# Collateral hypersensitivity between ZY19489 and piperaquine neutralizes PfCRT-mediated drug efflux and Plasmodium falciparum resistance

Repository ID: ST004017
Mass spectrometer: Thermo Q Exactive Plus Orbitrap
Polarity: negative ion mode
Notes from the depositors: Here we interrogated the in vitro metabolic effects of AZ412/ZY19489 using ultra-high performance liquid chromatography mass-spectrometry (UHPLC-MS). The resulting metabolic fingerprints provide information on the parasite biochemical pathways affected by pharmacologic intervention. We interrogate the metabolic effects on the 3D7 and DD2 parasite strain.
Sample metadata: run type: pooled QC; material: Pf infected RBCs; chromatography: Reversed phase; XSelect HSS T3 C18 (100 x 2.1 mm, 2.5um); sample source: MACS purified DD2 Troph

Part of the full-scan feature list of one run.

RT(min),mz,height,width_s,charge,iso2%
7.73,144.035,4.5e5,13,1,-
7.73,229.012,3.2e5,7,1,-
7.73,255.098,2.6e5,14,-,-
7.73,290.088,1.0e5,7,-,-
7.74,420.227,1.5e5,14,1,-
7.76,364.164,2.0e5,14,1,50
7.76,418.230,1.1e5,15,1,-
7.76,199.038,1.0e5,10,-,-
7.76,257.095,8.3e4,14,-,-
7.78,146.032,3.0e5,13,-,-
7.79,260.154,1.4e5,9,1,-
7.79,194.095,6.8e4,12,-,-
7.80,204.092,2.9e5,13,1,-
7.80,264.137,1.4e5,11,-,-
7.80,144.870,8.9e4,9,-,-
7.81,272.155,1.9e5,15,1,68
7.81,117.019,1.3e5,11,-,-
7.81,209.059,9.4e4,15,-,-
7.81,146.867,8.8e4,9,-,-
7.82,253.101,2.5e5,14,1,-
7.82,92.928,2.2e5,28,-,-
7.82,362.167,1.6e5,14,-,-
7.82,144.067,1.5e5,75,-,-
7.82,116.035,7.3e4,32,-,-
7.83,233.078,1.6e5,4,-,-
7.84,94.925,1.6e5,28,-,-
7.85,157.025,4.8e5,4,-,-
7.85,201.802,2.0e5,16,-,-
7.85,125.001,1.8e5,5,-,-
7.85,203.067,1.5e5,4,-,-
7.85,113.036,1.0e5,4,-,-
7.85,193.816,1.0e5,5,-,-
7.85,126.998,7.0e4,6,-,-
7.86,138.026,1.1e5,5,-,-
7.86,318.226,8.4e4,4,-,-
7.87,332.241,1.5e5,4,-,-
7.87,207.048,9.0e4,4,-,-
7.88,179.056,2.3e5,4,-,-
7.88,149.043,2.1e5,5,-,-
7.88,233.045,1.4e5,4,-,-
7.88,232.048,6.6e4,4,-,-
7.89,134.031,6.5e5,5,1,13
7.89,114.024,5.4e5,5,-,-
7.89,173.026,5.3e5,5,1,-
7.89,190.053,4.3e5,5,1,20
7.89,119.035,4.1e5,21,1,-
7.89,178.038,3.5e5,5,-,-
7.89,201.038,3.3e5,4,1,35
7.89,146.983,3.1e5,5,-,-
7.89,180.033,2.9e5,5,-,-
7.89,189.058,2.5e5,5,-,-
7.89,161.023,2.2e5,5,-,-
7.89,172.030,1.3e5,5,-,-
7.89,160.027,1.1e5,5,-,-
7.89,182.029,1.0e5,5,-,-
7.89,217.053,7.8e4,4,-,-
7.89,188.061,7.5e4,5,-,-
7.89,160.042,6.9e4,5,-,-
7.90,133.031,5.2e5,5,-,-
7.90,171.027,3.4e5,5,-,-
7.90,183.025,1.9e5,5,-,-
7.90,205.030,1.8e5,6,-,-
7.90,225.037,1.4e5,4,-,-
7.90,204.034,1.3e5,6,-,-
7.90,224.040,1.1e5,6,-,-
7.90,132.035,1.1e5,5,-,-
7.90,148.980,1.1e5,5,-,-
7.90,202.038,8.2e4,6,-,-
7.90,159.028,7.9e4,6,-,-
7.91,191.037,7.3e4,8,-,-
7.92,181.072,1.6e5,125,-,-
7.94,105.019,1.9e5,65,-,-
7.94,94.981,7.9e4,5,-,-
7.95,199.038,5.0e5,6,1,-
7.97,268.983,1.4e5,8,-,-
7.97,123.007,9.4e4,22,-,-
7.98,164.012,2.3e5,5,-,-
7.98,129.039,2.0e5,5,1,-
7.98,228.965,1.2e5,8,-,-
7.98,185.994,7.6e4,4,-,-
7.98,166.009,7.5e4,5,-,-
7.99,144.030,6.6e5,5,-,-
7.99,126.020,1.6e5,5,-,-
7.99,85.008,8.0e4,20,-,-
8.04,195.043,6.6e4,45,-,-
8.05,152.019,6.4e5,79,-,-
8.05,131.010,8.7e4,31,-,-
8.05,209.059,7.5e4,35,-,-
8.06,111.004,1.7e5,29,-,-
8.06,129.015,8.6e4,56,-,-
8.06,110.008,7.8e4,39,-,-
8.07,133.009,7.9e4,81,-,-
8.10,155.011,4.4e5,54,-,-
8.10,101.005,1.6e5,84,-,-
8.10,157.007,8.5e4,41,-,-
8.10,174.021,6.7e4,44,-,-
8.11,154.015,3.4e5,49,-,-
8.11,151.023,1.7e5,83,-,-
8.11,121.011,1.5e5,63,-,-
8.11,116.973,1.5e5,32,-,-
